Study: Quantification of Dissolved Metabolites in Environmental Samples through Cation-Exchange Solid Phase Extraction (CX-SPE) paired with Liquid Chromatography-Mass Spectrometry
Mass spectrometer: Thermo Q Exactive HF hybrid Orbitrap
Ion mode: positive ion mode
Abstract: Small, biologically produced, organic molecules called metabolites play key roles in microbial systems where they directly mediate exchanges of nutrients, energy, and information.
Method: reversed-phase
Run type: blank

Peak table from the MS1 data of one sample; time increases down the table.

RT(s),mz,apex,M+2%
43,134.045,9.2e4,-
43,215.955,6.8e4,-
43,253.970,5.6e4,-
43,112.979,5.5e4,-
43,275.125,5.0e4,-
44,222.999,2.7e5,-
44,166.107,2.6e5,-
44,141.113,1.8e5,-
44,439.116,1.2e5,-
44,246.007,9.6e4,-
44,163.000,9.2e4,-
44,231.043,8.3e4,-
44,94.006,7.9e4,-
44,229.072,7.9e4,-
44,137.025,6.6e4,-
44,157.097,6.6e4,-
44,133.065,6.4e4,-
44,121.065,5.6e4,-
44,472.079,5.0e4,-
44,262.926,4.9e4,-
44,91.055,2.6e5,-
44,168.025,2.4e5,-
44,113.035,2.3e5,-
44,256.080,1.4e5,-
44,209.052,1.1e5,-
44,241.002,9.6e4,-
44,181.047,8.3e4,-
44,124.048,8.2e4,-
44,113.079,6.4e4,-
44,180.832,6.1e4,-
44,221.154,5.8e4,-
44,158.949,5.5e4,-
44,119.961,3.7e5,-
44,101.950,3.7e5,-
44,180.883,2.9e5,-
44,181.643,2.5e5,-
44,164.038,2.4e5,-
44,107.086,2.3e5,-
44,133.052,1.3e5,-
44,97.029,1.2e5,-
44,210.074,1.1e5,-
44,145.009,6.9e4,-
44,283.960,6.8e4,-
44,154.005,6.7e4,-
44,93.070,6.6e4,-
44,305.931,6.2e4,-
44,164.980,5.8e4,-
45,119.992,3.6e5,-
45,178.998,3.3e5,-
45,137.971,2.9e5,-
45,170.096,2.3e5,-
45,98.985,1.8e5,-
45,163.001,1.7e5,-
45,186.185,1.1e5,-
45,163.039,9.6e4,-
45,131.045,8.1e4,-
45,90.916,8.0e4,-
45,239.065,7.0e4,-
45,218.009,6.2e4,-
45,121.101,6.1e4,-
45,155.982,5.6e4,-
45,147.080,5.6e4,-
45,162.113,2.5e5,-
45,204.033,2.3e5,-
45,139.112,1.6e5,-
45,125.071,1.6e5,-
45,144.138,1.5e5,-
45,223.001,1.2e5,-
45,330.951,1.1e5,-
45,136.018,9.9e4,-
45,135.011,9.0e4,-
45,106.948,8.7e4,-
45,186.036,8.5e4,-
45,227.983,6.7e4,-
45,168.066,6.3e4,-
45,261.980,1.8e5,-
45,110.522,1.4e5,-
45,153.055,1.4e5,-
45,127.076,1.4e5,-
45,187.006,1.2e5,-
45,104.968,9.9e4,-
45,159.055,9.0e4,-
45,157.061,8.4e4,-
45,165.091,7.6e4,-
45,151.075,6.5e4,-
45,149.060,5.8e4,-
45,135.117,5.3e4,-
46,131.082,3.7e5,-
46,100.937,3.7e5,-
46,132.066,2.5e5,-
46,101.060,1.7e5,-
46,223.097,1.6e5,-
46,169.122,1.4e5,-
46,260.001,9.5e4,-
46,171.055,9.3e4,-
46,176.092,9.3e4,-
46,180.784,8.8e4,-
46,305.029,7.1e4,-
46,167.107,7.1e4,-
46,163.075,6.6e4,-
46,111.541,6.4e4,-
46,159.026,6.3e4,-
46,213.134,5.9e4,-
46,234.947,5.3e4,-
46,150.965,1.5e5,-
46,193.989,1.3e5,-
46,142.086,1.2e5,-
46,179.064,7.5e4,-
46,185.154,6.2e4,-
46,196.061,5.8e4,-
46,153.066,4.9e4,-
46,217.572,2.3e5,-
46,115.948,1.3e5,-
46,129.102,1.3e5,-
46,214.903,1.3e5,-
46,186.019,1.2e5,-
46,187.003,1.1e5,-
46,99.014,8.9e4,-
46,294.000,8.7e4,-
46,196.017,7.3e4,-
46,416.216,7.3e4,-
46,250.051,7.0e4,-
46,168.992,6.7e4,-
46,175.535,5.6e4,-
46,108.045,5.5e4,-
46,158.986,5.5e4,-
46,264.003,5.1e4,-
47,181.644,3.7e5,-
47,111.021,3.5e5,-
47,172.956,3.3e5,-
47,176.013,2.9e5,-
47,356.059,2.8e5,-
47,163.133,2.5e5,-
47,127.050,2.0e5,-
47,199.029,1.9e5,-
47,115.964,1.8e5,-
47,115.051,1.7e5,-
47,200.973,1.6e5,-
47,213.280,1.4e5,-
47,219.029,1.2e5,-
47,125.002,1.2e5,-
47,130.526,1.2e5,-
47,397.085,1.0e5,-
47,164.067,9.9e4,-
47,247.013,8.9e4,-
47,198.001,8.8e4,-
47,125.082,8.7e4,-
47,144.992,8.4e4,-
47,319.054,7.7e4,-
47,171.077,7.5e4,-
47,92.523,7.4e4,-
47,105.070,7.3e4,-
47,148.112,7.3e4,-
47,171.138,7.1e4,-
47,101.116,6.9e4,-
47,170.985,6.9e4,-
47,272.934,6.8e4,-
47,352.028,6.6e4,-
47,290.945,6.6e4,-
47,252.046,6.4e4,-
47,163.002,6.4e4,-
47,199.169,5.5e4,-
47,186.007,5.4e4,-
47,167.549,3.2e5,-
47,141.066,3.1e5,-
47,208.039,2.9e5,-
47,339.069,2.8e5,-
47,168.016,2.8e5,-
47,126.972,2.2e5,-
47,218.975,2.2e5,-
47,136.994,2.1e5,-
47,171.035,1.6e5,-
47,112.018,1.6e5,-
47,202.039,1.5e5,-
47,210.019,1.5e5,-
47,167.998,1.3e5,-
47,313.961,1.3e5,-
47,174.954,1.3e5,-
47,123.117,1.2e5,-
47,100.510,1.0e5,-
47,131.930,1.0e5,-
47,94.046,9.8e4,-
47,105.021,9.4e4,-
47,255.944,8.7e4,-
47,208.575,7.9e4,-
47,135.081,7.6e4,-
47,151.039,7.4e4,-
47,279.030,7.3e4,-
47,157.028,5.9e4,-
47,186.045,5.9e4,-
47,115.958,5.4e4,-
47,141.984,5.1e4,-
47,122.547,3.4e5,-
47,196.048,2.5e5,-
47,111.969,2.2e5,-
47,110.522,2.0e5,-
47,142.034,1.2e5,-
47,112.051,1.2e5,-
47,195.994,1.1e5,-
47,98.995,9.0e4,-
47,183.988,8.8e4,-
47,177.552,8.4e4,-
47,189.060,7.9e4,-
47,209.201,7.8e4,-
47,140.071,7.2e4,-
47,104.035,6.1e4,-
47,155.991,5.8e4,-
47,153.949,5.7e4,-
47,133.975,5.5e4,-
47,174.007,5.1e4,-
47,138.055,3.6e5,-
47,152.995,1.4e5,-
47,126.092,1.3e5,-
47,195.027,1.1e5,-
47,157.122,8.2e4,-
47,147.990,7.8e4,-
47,93.513,6.9e4,-
47,475.981,6.1e4,-
47,178.991,5.0e4,-
47,90.009,4.9e4,-
48,185.024,2.2e5,-
48,130.050,2.1e5,-
48,313.017,1.5e5,-
48,310.978,1.2e5,-
48,161.012,1.1e5,-
48,397.020,1.1e5,-
48,214.254,9.6e4,-
48,114.965,9.5e4,-
48,549.037,8.5e4,-
48,172.977,8.1e4,-
48,274.038,7.6e4,-
48,226.053,7.6e4,-
48,406.975,6.9e4,-
48,217.097,5.9e4,-
48,488.970,5.2e4,-
48,201.033,3.3e5,-
48,224.504,2.7e5,-
48,100.040,2.1e5,-
48,147.031,1.7e5,-
48,103.087,1.2e5,-
48,104.031,1.2e5,-
48,99.014,1.0e5,-
48,317.997,8.2e4,-
48,271.990,7.0e4,-
48,114.967,7.0e4,-
48,208.530,5.5e4,-
48,151.075,5.0e4,-
48,171.993,3.6e5,-
48,97.040,2.9e5,-
48,237.533,2.9e5,-
48,125.043,2.0e5,-
48,95.061,1.6e5,-
48,139.982,1.2e5,-
48,97.969,6.7e4,-
48,235.169,6.5e4,-
48,140.032,5.5e4,-
48,246.037,5.2e4,-
48,218.970,5.1e4,-
49,130.967,2.1e5,-
49,137.988,1.8e5,-
49,169.977,1.6e5,-
49,302.546,1.4e5,-
49,409.013,1.3e5,-
49,336.033,1.3e5,-
49,437.008,1.2e5,-
49,276.971,9.6e4,-
49,391.002,8.7e4,-
49,273.979,8.4e4,-
49,442.952,7.7e4,-
49,102.533,7.3e4,-
49,195.968,6.1e4,-
49,218.984,6.0e4,-
49,294.982,5.6e4,-
49,213.077,4.9e4,-
49,372.029,1.6e5,-
49,109.023,1.5e5,-
49,226.025,1.4e5,-
49,257.545,1.2e5,-
49,229.043,1.1e5,-
49,245.018,1.1e5,-
49,291.989,8.7e4,-
49,217.534,8.2e4,-
49,281.497,7.4e4,-
49,478.035,6.6e4,-
49,249.037,6.4e4,-
49,236.533,5.7e4,-
49,415.031,5.3e4,-
49,172.097,5.2e4,-
49,102.536,3.5e5,-
49,323.059,1.3e5,-
49,727.086,6.2e4,-
49,123.081,5.4e4,-
49,157.029,5.0e4,-
50,152.118,1.2e5,-
50,146.961,6.9e4,-
50,354.033,6.9e4,-
50,149.060,5.9e4,-
50,141.984,5.8e4,-
50,148.977,2.9e5,-
50,97.515,8.0e4,-
50,140.082,6.2e4,-
50,96.961,6.1e4,-
50,451.973,5.7e4,-
50,128.951,3.4e5,-
50,213.924,1.3e5,-
50,183.988,7.7e4,-
50,227.983,7.1e4,-
50,111.985,7.0e4,-
50,473.005,5.5e4,-
51,114.972,1.9e5,-
51,180.044,5.1e4,-
51,186.956,3.5e5,-
51,144.102,2.6e5,-
51,110.522,1.6e5,-
51,139.075,7.7e4,-
51,176.972,3.2e5,-
51,99.014,8.1e4,-
51,204.967,5.7e4,-
52,116.107,3.6e5,-
52,111.056,2.1e5,-
52,157.047,2.0e5,-
52,107.071,1.3e5,-
52,102.531,1.0e5,-
52,156.966,7.6e4,-
52,107.967,5.3e4,-
52,191.023,1.6e5,-
52,151.937,6.3e4,-
53,124.097,1.3e5,-
53,195.959,1.0e5,-
53,146.118,5.0e4,-
53,141.074,1.1e5,-
53,298.042,7.9e4,-
53,99.014,7.4e4,-
53,185.559,6.9e4,-
53,122.020,3.2e5,-
53,310.978,1.1e5,-
53,214.903,1.1e5,-
53,306.983,5.3e4,-
53,146.092,3.3e5,-
53,168.096,2.4e5,-
53,180.087,2.2e5,-
53,271.990,2.1e5,-
53,313.017,1.5e5,-
53,290.001,1.5e5,-
53,299.985,8.9e4,-
53,156.041,8.7e4,-
53,218.970,6.5e4,-
53,135.945,5.8e4,-
54,134.118,3.4e5,-
54,120.981,3.1e5,-
54,90.948,2.4e5,-
54,231.995,1.0e5,-
54,112.051,8.8e4,-
54,183.989,7.7e4,-
54,232.928,6.7e4,-
54,213.970,5.8e4,-
54,139.963,5.1e4,-
54,159.027,5.0e4,-
54,97.084,3.7e5,-
54,99.068,3.1e5,-
54,170.081,2.7e5,-
54,152.068,2.4e5,-
54,170.078,2.3e5,-
54,104.107,1.8e5,-
54,231.134,1.8e5,-
54,274.038,1.7e5,-
54,170.118,1.5e5,-
54,140.107,1.4e5,-
54,142.123,1.2e5,-
54,228.106,9.4e4,-
54,151.087,8.4e4,-
54,129.055,5.3e4,-
54,106.066,5.3e4,-
54,102.128,3.8e5,-
54,216.096,3.6e5,-
54,173.100,3.5e5,-
54,367.071,2.0e5,-
54,140.071,1.7e5,-
54,99.056,1.7e5,-
54,156.102,1.6e5,-
54,126.055,1.5e5,-
54,97.042,1.5e5,-
54,109.076,1.5e5,-
54,174.106,1.4e5,-
54,127.050,1.3e5,-
54,143.118,1.2e5,-
54,208.097,1.1e5,-
54,196.097,1.0e5,-
54,204.087,9.3e4,-
54,157.097,9.1e4,-
54,101.520,8.4e4,-
54,182.081,7.9e4,-
54,126.066,7.8e4,-
54,157.061,6.0e4,-
55,160.097,2.6e5,-
55,104.071,1.7e5,-
55,112.076,1.7e5,-
55,222.984,1.7e5,-
55,137.071,1.7e5,-
55,225.022,1.6e5,-
